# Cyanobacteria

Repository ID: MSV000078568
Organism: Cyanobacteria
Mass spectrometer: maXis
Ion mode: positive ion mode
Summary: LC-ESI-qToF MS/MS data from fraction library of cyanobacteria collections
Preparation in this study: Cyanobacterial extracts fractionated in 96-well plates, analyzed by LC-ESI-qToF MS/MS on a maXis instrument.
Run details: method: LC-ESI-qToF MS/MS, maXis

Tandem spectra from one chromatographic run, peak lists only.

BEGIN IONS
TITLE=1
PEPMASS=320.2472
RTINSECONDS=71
92.9327 6
134.9837 6
162.9728 100
164.9672 10
166.9740 8
177.9707 7
180.9802 27
240.9855 55
242.9831 15
243.9896 6
END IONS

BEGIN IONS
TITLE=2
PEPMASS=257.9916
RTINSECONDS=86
134.9546 32
135.8871 4
178.9449 100
179.0377 4
179.9578 13
196.9535 16
197.9704 5
212.9713 5
219.0964 8
256.2681 6
END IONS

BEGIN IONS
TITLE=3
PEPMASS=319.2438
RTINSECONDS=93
158.9599 6
162.9716 100
163.9722 8
164.9663 19
180.9844 17
200.9702 7
240.9880 34
242.9866 11
272.2164 8
317.2207 6
END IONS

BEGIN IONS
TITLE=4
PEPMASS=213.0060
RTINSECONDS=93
97.9928 20
106.9973 9
116.0005 8
125.9916 9
135.0495 8
136.9993 100
146.0054 33
147.0031 14
174.0128 8
176.0057 19
END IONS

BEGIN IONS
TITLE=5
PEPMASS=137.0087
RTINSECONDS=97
97.0213 6
97.9930 100
98.9877 7
99.9890 6
100.0068 5
106.9992 57
108.9928 6
116.0036 29
117.0041 8
124.9718 5
END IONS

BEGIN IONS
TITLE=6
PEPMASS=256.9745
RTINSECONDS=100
134.9540 35
162.9689 12
163.0230 6
176.9479 10
176.9908 7
178.9443 100
179.9625 30
196.9560 8
212.9624 6
214.9507 8
END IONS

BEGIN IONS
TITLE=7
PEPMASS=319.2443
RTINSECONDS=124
162.9722 100
179.9755 8
180.9824 17
218.9797 9
238.9574 8
239.1112 9
240.9856 58
241.9903 16
258.9896 8
262.9475 8
END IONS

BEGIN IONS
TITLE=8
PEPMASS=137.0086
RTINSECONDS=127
97.9566 7
97.9916 100
105.9782 6
106.9974 73
108.9887 12
110.9926 7
116.0011 31
116.9651 7
118.0136 6
125.0073 7
END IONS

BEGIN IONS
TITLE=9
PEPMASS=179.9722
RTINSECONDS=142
100.9137 7
101.0008 100
101.0297 7
102.9975 14
108.9937 9
139.0088 7
140.0067 9
140.9940 12
141.9587 8
163.1321 7
END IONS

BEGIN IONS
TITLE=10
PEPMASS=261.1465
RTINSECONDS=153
107.9627 34
144.9278 37
162.9712 36
180.9461 47
181.0531 33
202.0323 36
218.9549 33
219.0957 100
219.9938 33
259.0835 53
END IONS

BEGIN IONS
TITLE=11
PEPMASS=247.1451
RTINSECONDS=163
134.9767 51
162.0502 100
162.9743 61
167.1047 97
168.9899 100
171.0525 50
191.1087 43
193.0828 46
210.0614 95
245.1052 69
END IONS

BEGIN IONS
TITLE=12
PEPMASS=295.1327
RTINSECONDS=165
113.0106 9
131.0805 10
149.0929 14
160.1283 12
161.1378 14
191.0811 10
219.0968 100
220.0985 11
270.1023 10
293.1314 10
END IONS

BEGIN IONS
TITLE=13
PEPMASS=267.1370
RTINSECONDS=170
108.0601 32
147.0488 33
188.1158 32
191.1063 50
193.0829 56
201.8456 36
219.1417 31
249.1455 100
251.2016 37
265.1396 73
END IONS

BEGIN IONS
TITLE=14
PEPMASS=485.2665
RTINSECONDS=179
179.1028 74
218.1264 58
230.0217 57
251.0710 56
290.0815 66
293.1574 57
347.1693 64
367.1784 100
483.2077 77
483.2542 56
END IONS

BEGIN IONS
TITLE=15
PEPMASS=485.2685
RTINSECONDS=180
106.8549 100
172.1221 72
197.1257 75
305.1187 73
413.2657 99
436.7318 72
441.2091 76
470.3122 81
482.2601 80
483.2517 96
END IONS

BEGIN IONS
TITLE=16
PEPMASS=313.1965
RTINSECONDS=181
157.1041 52
167.1090 59
195.0605 52
206.0749 55
232.9770 53
255.1345 100
267.1693 53
270.1589 61
279.1126 75
311.1385 54
END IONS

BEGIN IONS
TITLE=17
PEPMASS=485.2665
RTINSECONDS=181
109.1003 100
151.0775 64
159.0776 86
267.1108 74
318.1744 67
337.2485 74
409.2101 66
412.2851 81
413.2684 71
470.2861 68
END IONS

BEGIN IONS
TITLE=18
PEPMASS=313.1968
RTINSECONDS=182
121.0973 26
183.1129 24
235.1333 33
242.0827 26
252.1462 23
255.1352 97
270.1573 100
295.1646 23
311.1707 26
311.2315 25
END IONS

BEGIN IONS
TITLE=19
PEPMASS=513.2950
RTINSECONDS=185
187.1126 56
207.1336 58
222.1086 57
251.1069 72
267.0297 59
280.1410 58
335.1077 75
382.1872 56
476.7486 56
511.2329 100
END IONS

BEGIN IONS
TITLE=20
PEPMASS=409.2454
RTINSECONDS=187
138.0905 63
161.0575 62
257.1115 63
262.1991 63
265.1239 63
275.0903 79
285.0861 67
291.2320 62
401.2074 64
407.2037 100
END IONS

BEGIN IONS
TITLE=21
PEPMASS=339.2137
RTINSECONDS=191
162.9722 78
184.1301 85
185.1332 62
201.0914 71
259.9685 78
275.2002 77
321.1710 76
323.1984 70
337.1972 71
337.2464 100
END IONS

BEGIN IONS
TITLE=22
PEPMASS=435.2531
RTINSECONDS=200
175.0909 31
181.1229 32
215.1035 31
229.1745 33
279.0496 33
359.1809 100
360.1860 43
362.1768 31
433.2195 48
433.2466 59
END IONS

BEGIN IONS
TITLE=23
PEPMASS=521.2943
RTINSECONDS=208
134.9580 46
147.9237 53
172.0344 50
186.0508 60
214.1206 48
238.1461 53
303.1195 50
304.1849 76
332.1834 100
441.6704 51
END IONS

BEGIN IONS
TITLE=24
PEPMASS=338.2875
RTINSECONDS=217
97.9882 32
150.0592 27
178.9470 27
181.1227 32
192.9454 29
232.0182 29
236.1199 37
257.9733 64
259.1089 100
268.0845 27
END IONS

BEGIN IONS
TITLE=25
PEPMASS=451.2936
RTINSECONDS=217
186.0531 16
327.7135 12
365.2054 13
393.2345 15
394.2692 12
403.1993 14
421.0450 12
433.2512 15
448.2030 12
449.2408 100
END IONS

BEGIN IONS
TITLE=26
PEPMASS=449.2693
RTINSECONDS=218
172.0363 45
186.0510 100
260.1561 39
352.1340 39
370.9498 38
373.2054 55
393.2109 44
393.2605 42
447.1853 45
447.2421 39
END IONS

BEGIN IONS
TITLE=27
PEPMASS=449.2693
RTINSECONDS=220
172.0360 46
186.0513 100
187.0543 35
215.0743 33
260.1607 68
292.9327 38
342.1916 55
402.2570 48
433.2527 48
447.1700 27
END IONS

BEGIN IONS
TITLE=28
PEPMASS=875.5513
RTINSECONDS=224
324.1452 10
437.1911 24
449.2378 100
450.2449 21
451.2404 12
453.1656 13
461.2376 54
462.2447 18
513.2205 8
673.4752 9
END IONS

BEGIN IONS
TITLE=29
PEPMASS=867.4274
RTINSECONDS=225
437.1907 17
438.1933 5
449.2347 7
450.2386 10
450.7338 3
451.2660 7
453.1654 100
453.2577 8
454.1695 39
455.1686 11
END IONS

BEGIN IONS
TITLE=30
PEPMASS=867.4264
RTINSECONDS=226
437.1910 26
438.1946 5
449.2409 3
450.2380 3
453.1653 100
453.2675 4
453.7141 2
454.1697 26
455.1686 17
456.1661 3
END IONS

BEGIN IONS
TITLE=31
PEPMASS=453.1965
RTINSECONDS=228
121.0623 9
281.1078 8
295.1901 12
316.1365 12
374.1675 9
378.7165 9
409.2560 9
417.1993 8
433.2485 9
451.2681 100
END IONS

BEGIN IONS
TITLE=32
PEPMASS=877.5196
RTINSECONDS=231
226.9471 8
365.0573 11
437.1923 83
438.1956 31
439.1914 8
461.2397 47
462.2445 26
463.2555 100
464.2581 50
465.2608 15
END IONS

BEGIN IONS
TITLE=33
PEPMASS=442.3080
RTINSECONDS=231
107.0491 18
112.0745 100
113.0763 28
190.0831 37
191.0887 18
250.1800 17
252.1948 59
253.1964 24
284.1263 29
335.2339 19
END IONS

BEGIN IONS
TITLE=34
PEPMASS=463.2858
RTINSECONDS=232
158.0177 8
172.0347 22
186.0490 30
274.1760 31
275.1789 8
297.1159 11
356.2036 23
357.2049 10
427.1853 9
461.2398 100
END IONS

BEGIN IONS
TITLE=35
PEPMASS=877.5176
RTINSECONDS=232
274.1751 3
356.2060 3
437.1930 30
438.1934 8
441.2664 3
461.2364 14
462.2412 5
463.2550 100
464.2584 33
465.2630 7
END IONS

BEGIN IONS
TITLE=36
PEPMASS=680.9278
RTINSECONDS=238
382.1707 6
407.2208 5
441.2734 18
460.2473 100
460.3043 5
460.7479 74
461.2477 31
461.7540 12
462.7485 5
463.2404 5
END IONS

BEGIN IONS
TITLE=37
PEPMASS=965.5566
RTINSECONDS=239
373.1773 60
391.1871 32
463.2557 44
479.2186 55
521.2067 18
525.2277 100
526.2255 24
668.3032 38
669.2977 21
731.4110 21
END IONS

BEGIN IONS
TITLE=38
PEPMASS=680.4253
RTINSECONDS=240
112.0731 2
381.6707 2
441.2737 8
460.2467 100
460.7483 60
461.2491 18
461.7545 5
462.2473 3
462.7436 3
463.2460 3
END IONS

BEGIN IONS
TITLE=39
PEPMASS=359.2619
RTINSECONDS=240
107.0491 24
138.0578 24
148.0013 24
279.1150 80
282.1667 24
286.8970 31
288.1255 100
289.1263 30
346.1649 39
357.2203 28
END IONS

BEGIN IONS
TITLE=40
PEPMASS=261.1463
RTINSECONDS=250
162.9732 46
178.9620 38
179.9592 54
191.0710 34
202.1424 34
219.0928 100
258.2689 54
259.1124 46
259.1697 52
259.2825 35
END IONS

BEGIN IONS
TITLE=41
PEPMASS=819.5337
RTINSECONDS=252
233.1199 9
289.1938 9
366.2176 9
366.2595 11
421.2333 100
422.2318 40
463.2568 13
643.7194 9
740.2958 9
750.7678 9
END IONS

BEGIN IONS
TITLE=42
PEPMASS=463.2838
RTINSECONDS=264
186.0480 54
339.9797 33
355.1162 60
356.2022 40
369.1610 35
378.1406 44
383.8472 34
421.2334 52
461.2373 100
461.3645 40
END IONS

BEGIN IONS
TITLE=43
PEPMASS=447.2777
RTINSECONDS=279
263.1575 34
280.9012 47
316.8663 37
330.2805 36
353.2816 38
409.2690 33
413.3083 100
431.2387 33
431.3126 36
432.3168 35
END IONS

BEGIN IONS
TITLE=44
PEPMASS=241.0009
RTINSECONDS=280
136.0957 8
140.1423 8
157.0184 8
162.9727 100
163.9748 12
179.9579 7
180.9836 11
222.1275 8
226.9980 7
239.1525 8
END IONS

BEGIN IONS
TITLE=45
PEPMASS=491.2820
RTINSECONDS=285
107.0856 16
184.0948 17
186.0480 28
219.1654 16
288.9181 22
335.9947 16
351.2140 22
430.9452 16
449.2676 26
489.2756 100
END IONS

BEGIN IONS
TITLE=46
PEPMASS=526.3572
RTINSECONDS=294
112.0742 59
147.0416 58
203.1144 58
223.0005 59
463.1235 100
474.7430 60
477.2354 74
484.2087 63
493.2904 94
523.2949 60
END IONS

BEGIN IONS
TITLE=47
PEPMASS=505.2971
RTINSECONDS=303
132.0787 54
149.0807 36
164.1036 62
246.1859 54
249.1446 39
254.0726 55
346.2344 51
374.2325 100
375.2322 36
487.3062 45
END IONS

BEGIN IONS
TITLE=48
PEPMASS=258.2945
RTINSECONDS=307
109.1031 35
134.9523 71
171.0663 34
172.0595 36
179.9610 94
197.9754 57
204.1113 33
211.2038 34
237.1149 32
256.2652 100
END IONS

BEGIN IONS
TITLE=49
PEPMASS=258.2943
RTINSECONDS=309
162.9747 77
178.9404 53
179.9622 70
196.1351 47
197.9745 74
219.0965 94
235.0965 53
242.1399 48
256.2636 100
256.2993 75
END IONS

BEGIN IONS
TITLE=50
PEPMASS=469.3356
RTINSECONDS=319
107.0530 12
112.0736 100
113.0750 9
166.0859 11
190.0844 24
272.1258 13
280.2258 38
281.2296 14
284.1258 29
417.2311 7
END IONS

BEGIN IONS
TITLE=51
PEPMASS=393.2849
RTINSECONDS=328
123.1165 20
175.1594 23
278.9965 20
307.0588 24
318.1325 25
336.9221 21
337.0610 29
351.0893 32
372.6758 22
391.2475 100
END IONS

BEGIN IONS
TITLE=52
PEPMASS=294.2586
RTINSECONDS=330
160.1324 93
183.1348 43
214.9157 100
217.1166 47
219.1039 37
242.9399 40
266.0455 37
269.1646 40
273.3144 38
286.9075 44
END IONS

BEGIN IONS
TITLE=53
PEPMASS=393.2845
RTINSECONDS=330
109.0991 80
181.1578 90
186.9223 90
202.1089 77
318.1751 77
327.0045 80
331.1349 100
355.1436 90
374.0488 90
391.1814 77
END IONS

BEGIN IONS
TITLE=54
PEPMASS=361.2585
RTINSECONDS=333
112.0711 63
138.1351 67
226.9477 68
227.1151 67
249.1062 65
286.3008 86
294.2460 100
305.1818 63
330.1538 82
359.1529 71
END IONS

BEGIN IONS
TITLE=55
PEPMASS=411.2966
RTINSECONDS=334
281.1359 100
282.1415 22
303.1516 8
342.6896 8
350.9887 7
371.1608 12
380.7299 7
385.4631 7
395.3010 8
409.2321 12
END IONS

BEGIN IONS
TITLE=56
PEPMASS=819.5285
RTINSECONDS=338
148.0860 4
203.0469 4
235.2703 4
321.1421 13
322.1467 6
421.2314 100
422.2343 21
423.2348 6
613.7285 4
730.0856 4
END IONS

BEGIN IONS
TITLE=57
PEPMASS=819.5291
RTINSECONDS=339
146.9810 3
221.0522 3
321.1432 16
421.2315 100
422.2346 17
423.2348 4
520.6689 3
END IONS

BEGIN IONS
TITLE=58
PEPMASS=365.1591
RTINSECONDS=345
212.1245 37
212.9863 48
239.1573 36
285.9369 37
286.3062 52
287.3083 44
297.1819 35
321.1209 46
327.2010 100
345.2064 59
END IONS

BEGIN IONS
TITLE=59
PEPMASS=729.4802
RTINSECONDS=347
126.0644 53
205.0421 58
252.1993 53
273.1459 100
300.2125 55
312.1328 60
352.9709 61
366.0845 62
623.4856 54
727.4441 56
END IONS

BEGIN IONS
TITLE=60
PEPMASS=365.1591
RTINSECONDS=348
162.1015 41
185.0034 43
243.1001 38
286.3069 100
289.1382 54
299.1443 48
318.1817 47
322.2669 39
327.1957 84
363.2534 41
END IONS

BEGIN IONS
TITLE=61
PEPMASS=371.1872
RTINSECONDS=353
209.1829 11
228.1963 13
292.2009 11
309.3178 12
319.2937 21
336.3259 25
337.3091 52
338.3090 11
354.3360 100
355.3309 15
END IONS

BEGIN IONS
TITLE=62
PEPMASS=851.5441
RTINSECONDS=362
161.1277 86
175.1171 100
391.9017 93
457.1976 97
707.3087 98
728.3608 86
768.9058 86
786.3999 86
804.5142 83
809.2915 95
END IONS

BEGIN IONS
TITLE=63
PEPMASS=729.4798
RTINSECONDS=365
219.0889 7
273.1420 7
274.1574 7
297.1550 8
543.2922 12
552.8756 7
575.3281 16
669.4125 7
681.4050 10
727.4583 100
END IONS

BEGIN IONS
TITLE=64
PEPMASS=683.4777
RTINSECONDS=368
140.0790 95
162.1048 93
230.1158 82
371.1575 100
378.1754 90
412.1497 83
623.8600 83
640.8817 82
679.4891 100
681.3912 85
END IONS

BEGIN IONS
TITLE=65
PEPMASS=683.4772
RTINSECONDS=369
133.9821 91
175.1069 87
223.1288 82
226.9458 93
267.1799 100
321.2180 90
494.2645 79
567.3461 85
597.3168 93
637.8317 85
END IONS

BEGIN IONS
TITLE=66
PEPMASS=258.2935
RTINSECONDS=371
103.0749 36
113.1102 47
125.1035 30
179.9602 77
189.2013 37
218.1324 30
219.0975 65
219.9529 32
239.1730 40
256.2957 100
END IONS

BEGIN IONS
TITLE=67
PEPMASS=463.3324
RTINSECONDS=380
157.0806 55
259.9285 70
283.1613 69
314.1893 72
337.1514 74
364.1862 54
377.2003 72
385.1846 57
442.3646 55
444.3512 100
END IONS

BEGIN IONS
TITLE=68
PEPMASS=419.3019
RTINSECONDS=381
107.9833 74
216.0587 79
259.1238 77
277.1406 100
287.1833 77
307.2570 71
335.2029 82
350.8946 69
360.3867 75
375.1611 75
END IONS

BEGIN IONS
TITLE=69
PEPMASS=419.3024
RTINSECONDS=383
111.0450 93
209.9963 100
231.1397 98
282.9042 89
326.1514 91
350.1346 87
379.9645 91
400.1965 91
401.3468 93
412.6980 91
END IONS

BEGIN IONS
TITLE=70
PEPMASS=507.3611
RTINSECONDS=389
120.0113 80
136.0577 100
271.1433 76
283.9212 82
304.9763 72
333.1620 77
360.2246 73
388.1595 91
458.8117 80
461.6939 81
END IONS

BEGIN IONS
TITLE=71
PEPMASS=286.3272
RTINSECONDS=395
111.1103 43
125.1411 40
158.1154 45
187.1455 42
204.8913 40
207.1023 42
220.9438 51
264.1271 61
284.2906 93
284.3361 100
END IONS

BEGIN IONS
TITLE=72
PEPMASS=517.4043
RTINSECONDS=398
181.0504 75
239.2312 73
280.1376 71
286.9003 84
305.9399 74
357.8864 75
385.1717 93
454.1682 77
486.2682 75
515.3320 100
END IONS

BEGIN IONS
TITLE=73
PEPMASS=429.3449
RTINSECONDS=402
109.1032 46
221.0729 49
226.9504 100
313.2698 47
327.3319 54
333.1478 47
368.9350 56
385.1821 48
386.1728 48
411.3479 55
END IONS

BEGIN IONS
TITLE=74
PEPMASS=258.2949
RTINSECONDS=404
101.9463 84
121.0997 54
184.9790 100
186.9985 58
189.1658 96
213.9958 56
218.9299 74
219.1024 62
227.9529 84
256.2950 69
END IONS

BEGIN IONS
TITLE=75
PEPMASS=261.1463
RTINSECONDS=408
156.9638 35
162.9673 36
173.9998 38
174.0838 45
176.9870 35
179.9644 40
180.8633 35
222.1190 40
258.2769 64
259.2827 100
END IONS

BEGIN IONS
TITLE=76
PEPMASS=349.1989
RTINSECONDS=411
107.0835 35
185.1332 32
270.3103 42
271.3139 36
299.9091 37
308.9132 45
318.1783 38
331.7541 36
347.1697 51
347.2645 100
END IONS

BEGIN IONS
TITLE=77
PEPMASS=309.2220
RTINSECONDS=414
121.0974 48
153.8548 50
221.1498 93
270.3132 48
270.9160 66
280.1577 51
281.0546 58
289.1941 48
303.1614 55
307.1521 100
END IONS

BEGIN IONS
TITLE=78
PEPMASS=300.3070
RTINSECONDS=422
110.1118 58
113.1377 74
163.9751 66
178.1753 56
201.1227 55
220.9329 100
269.1451 62
283.2595 67
289.2181 63
297.3678 56
END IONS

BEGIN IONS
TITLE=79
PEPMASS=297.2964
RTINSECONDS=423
111.0788 52
143.0699 53
158.9625 100
183.1341 56
194.1169 64
219.0065 58
232.9334 54
247.1272 55
251.1988 76
262.2125 75
END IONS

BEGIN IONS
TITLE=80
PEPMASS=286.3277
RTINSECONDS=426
141.1644 18
191.1116 18
195.1772 15
220.9296 19
239.1913 16
262.8055 17
268.2966 45
272.8208 16
284.2884 29
284.3306 100
END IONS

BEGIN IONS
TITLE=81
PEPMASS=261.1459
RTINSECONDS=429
146.9451 26
177.1590 28
180.9516 26
207.9910 26
220.0937 42
232.0729 27
245.1534 28
258.0136 30
259.1219 27
259.2816 100
END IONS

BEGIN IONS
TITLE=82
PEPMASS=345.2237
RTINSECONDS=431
152.9429 49
265.1662 49
270.3153 52
279.2294 50
286.0216 50
317.6642 54
335.1709 59
343.1232 59
343.2187 100
343.2721 72
END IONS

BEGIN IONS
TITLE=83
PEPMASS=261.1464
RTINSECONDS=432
99.9844 72
162.9721 63
181.1203 55
202.0325 56
219.0979 56
220.9310 51
220.9932 55
232.1459 52
245.1848 62
258.2746 100
END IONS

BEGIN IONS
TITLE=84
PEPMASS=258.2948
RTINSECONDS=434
138.0673 61
142.1214 49
144.8416 51
166.9421 48
174.9250 49
179.9628 60
181.0265 59
219.0973 70
225.1577 48
256.2675 100
END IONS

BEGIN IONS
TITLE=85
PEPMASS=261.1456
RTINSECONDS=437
185.9383 29
219.0982 27
227.1570 29
242.1368 30
245.1222 26
258.2790 27
259.0247 31
259.2106 34
259.2330 27
259.2831 100
END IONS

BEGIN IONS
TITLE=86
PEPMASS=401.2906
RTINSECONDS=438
166.9600 27
273.1134 41
337.7552 28
340.3683 26
341.2869 26
362.6881 30
383.2869 27
387.4620 27
399.2473 37
399.3110 100
END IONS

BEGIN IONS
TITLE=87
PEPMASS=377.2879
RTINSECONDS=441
137.0889 83
149.0199 83
163.0203 75
238.2439 80
290.0135 73
318.1674 73
336.1873 100
357.4195 75
371.9723 78
374.7528 75
END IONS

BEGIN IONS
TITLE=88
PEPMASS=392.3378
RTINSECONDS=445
149.0232 21
150.0896 29
178.1183 24
209.1552 21
221.1719 100
222.1805 50
236.1648 21
250.1756 42
251.1789 43
374.3003 57
END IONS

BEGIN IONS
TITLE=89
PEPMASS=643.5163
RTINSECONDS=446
181.1201 85
191.1472 95
200.9615 89
220.9322 93
389.2663 95
401.2475 96
477.2050 100
497.3302 84
544.7620 89
585.0885 84
END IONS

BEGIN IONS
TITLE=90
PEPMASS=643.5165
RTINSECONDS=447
146.1165 61
149.1028 61
205.0253 72
218.1561 64
226.9495 72
306.1354 76
392.3239 76
440.8727 100
627.4587 64
640.4032 69
END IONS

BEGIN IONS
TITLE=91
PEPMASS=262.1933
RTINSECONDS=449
123.0770 74
175.9720 69
181.9680 100
184.0340 80
199.1295 83
233.1329 83
241.1443 95
242.2428 69
244.1330 88
245.1104 69
END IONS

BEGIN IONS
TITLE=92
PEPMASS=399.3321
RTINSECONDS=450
69.0811 95
144.0762 95
239.1791 81
262.9122 83
264.1871 97
265.1436 100
340.1960 79
347.1473 86
347.2548 100
396.3776 83
END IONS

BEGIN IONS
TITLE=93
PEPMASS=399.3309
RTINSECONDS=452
195.8842 76
265.9833 78
268.8637 97
311.2928 97
333.2805 97
355.2066 100
356.3329 78
380.4302 78
397.2368 86
397.3072 78
END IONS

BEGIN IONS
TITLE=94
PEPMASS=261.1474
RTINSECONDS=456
133.9516 65
162.9846 71
180.9847 69
188.9928 63
197.1088 79
208.1313 65
214.1466 71
219.1005 79
258.2785 100
259.1140 77
END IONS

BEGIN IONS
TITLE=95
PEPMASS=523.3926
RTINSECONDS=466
157.1257 90
169.0470 84
201.1563 82
254.0613 89
278.0993 82
343.2200 82
408.1823 85
505.2622 90
507.8917 84
521.3155 100
END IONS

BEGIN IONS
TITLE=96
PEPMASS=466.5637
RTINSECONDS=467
119.0822 81
161.1102 76
187.0094 75
220.9281 76
268.1467 87
329.2469 79
338.2056 81
463.1882 74
463.7698 100
464.3020 99
END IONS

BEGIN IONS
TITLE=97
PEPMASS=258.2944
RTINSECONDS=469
52.0536 12
116.1039 12
123.0172 14
182.9087 15
189.1677 11
191.1750 12
200.0656 11
219.0989 20
219.1391 11
256.2614 100
END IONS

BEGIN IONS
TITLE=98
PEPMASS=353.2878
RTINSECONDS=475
158.9609 77
277.2077 82
288.9204 74
296.2809 74
321.1394 82
326.7708 79
332.3022 84
334.2352 90
348.7514 85
351.1815 100
END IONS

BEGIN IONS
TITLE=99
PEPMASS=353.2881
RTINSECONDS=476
109.0983 100
162.8379 70
190.0457 67
227.1005 66
231.1526 81
288.9222 93
303.1794 60
305.1058 92
351.2560 90
351.2916 85
END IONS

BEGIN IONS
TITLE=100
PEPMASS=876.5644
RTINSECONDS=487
125.0543 63
201.1283 62
226.9527 94
468.7133 65
636.3491 79
762.5620 67
763.4141 74
814.5284 100
815.5129 75
863.4081 74
END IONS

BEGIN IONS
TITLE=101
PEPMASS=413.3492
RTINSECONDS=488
219.0978 88
263.1448 53
330.7078 65
336.1665 50
342.1852 50
370.2401 48
371.1573 76
376.6942 53
411.1882 49
411.3585 100
END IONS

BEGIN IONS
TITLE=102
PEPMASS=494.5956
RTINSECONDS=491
126.0529 80
158.9603 83
226.9450 100
270.9723 77
273.0666 69
288.9202 89
365.1546 77
419.2326 91
451.3719 75
454.5403 78
END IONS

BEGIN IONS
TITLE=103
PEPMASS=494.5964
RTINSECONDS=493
116.9610 64
226.9521 100
251.1638 81
301.2204 61
367.1556 78
368.1746 74
375.2273 63
440.3459 63
470.8569 74
492.2700 67
END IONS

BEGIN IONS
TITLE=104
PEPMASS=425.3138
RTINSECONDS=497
166.0403 25
231.2092 27
288.9259 100
311.7141 29
335.3303 25
360.1751 27
381.3053 24
409.3431 24
423.3031 39
423.7524 24
END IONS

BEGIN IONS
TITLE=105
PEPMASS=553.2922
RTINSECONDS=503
115.0384 52
197.9743 50
226.9536 46
347.2553 47
411.0916 52
468.0805 47
469.7873 46
470.2490 53
538.0159 48
551.3574 100
END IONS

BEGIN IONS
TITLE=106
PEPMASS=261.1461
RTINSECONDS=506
152.0677 34
178.0396 41
183.0943 41
219.0957 68
219.1296 35
230.9887 31
241.1592 37
258.2772 38
259.1155 57
259.2805 100
END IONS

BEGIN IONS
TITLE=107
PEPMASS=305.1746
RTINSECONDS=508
127.0745 69
133.0943 65
155.0721 54
166.9526 65
249.0490 54
253.1585 57
257.9214 54
263.1374 80
267.1441 76
303.1489 100
END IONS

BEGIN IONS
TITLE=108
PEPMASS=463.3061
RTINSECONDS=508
177.1249 53
221.1561 75
240.2271 57
242.2825 100
262.9286 53
273.1370 55
299.1347 58
434.9214 69
455.7994 53
460.2933 64
END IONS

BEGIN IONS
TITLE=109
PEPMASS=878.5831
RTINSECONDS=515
226.9506 100
309.1332 75
402.3520 80
407.2373 98
427.2298 69
485.3562 99
570.8767 73
767.8069 79
799.7498 67
816.5173 75
END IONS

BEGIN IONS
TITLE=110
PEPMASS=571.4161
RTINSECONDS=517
137.0213 31
201.0121 34
253.0564 31
274.0908 37
295.2320 32
432.1931 39
444.2673 37
446.6617 33
508.2590 39
569.3254 100
END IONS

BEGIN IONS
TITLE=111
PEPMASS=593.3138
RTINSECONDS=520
251.1419 41
312.1191 50
425.7675 47
447.2216 41
486.7880 42
492.2042 47
533.2541 100
587.3184 44
590.3305 66
590.3865 45
END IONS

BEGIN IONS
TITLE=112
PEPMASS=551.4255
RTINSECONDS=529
239.1232 100
240.1301 38
277.1876 27
295.1632 30
313.2770 33
371.0958 38
477.8143 30
496.4167 28
548.3508 29
549.2994 26
END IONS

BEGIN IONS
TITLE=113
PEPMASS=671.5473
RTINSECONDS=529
145.1029 87
169.1274 74
190.0016 80
217.0931 85
284.0423 79
332.2838 77
343.2239 79
411.3211 77
668.3845 100
669.4238 84
END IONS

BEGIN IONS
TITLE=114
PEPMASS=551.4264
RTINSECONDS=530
45.9402 43
239.1225 100
314.2991 42
363.0065 43
418.8711 37
481.2557 48
484.8353 37
496.2655 37
523.2931 38
541.3159 39
END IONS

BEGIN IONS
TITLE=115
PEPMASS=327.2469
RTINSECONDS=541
155.0691 36
227.0848 33
248.2459 43
249.1488 38
284.2941 100
285.2917 36
325.2005 54
325.2426 38
325.2857 60
325.3144 31
END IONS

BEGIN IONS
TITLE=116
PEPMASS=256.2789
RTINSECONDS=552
91.0506 67
131.0790 72
179.1011 68
184.8839 71
195.1333 67
196.1661 83
213.1640 67
226.2673 68
231.0345 70
237.1798 100
END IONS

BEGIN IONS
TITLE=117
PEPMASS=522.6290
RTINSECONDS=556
115.0616 68
147.1140 57
258.9063 61
271.3137 100
326.2093 55
327.2166 73
451.3564 59
482.1701 61
488.3389 65
520.3334 57
END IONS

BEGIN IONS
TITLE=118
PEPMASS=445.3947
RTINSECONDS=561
123.1189 30
226.9513 23
247.1691 23
273.1855 33
281.2220 26
287.1967 29
409.3462 47
427.3586 100
428.3565 49
443.3425 36
END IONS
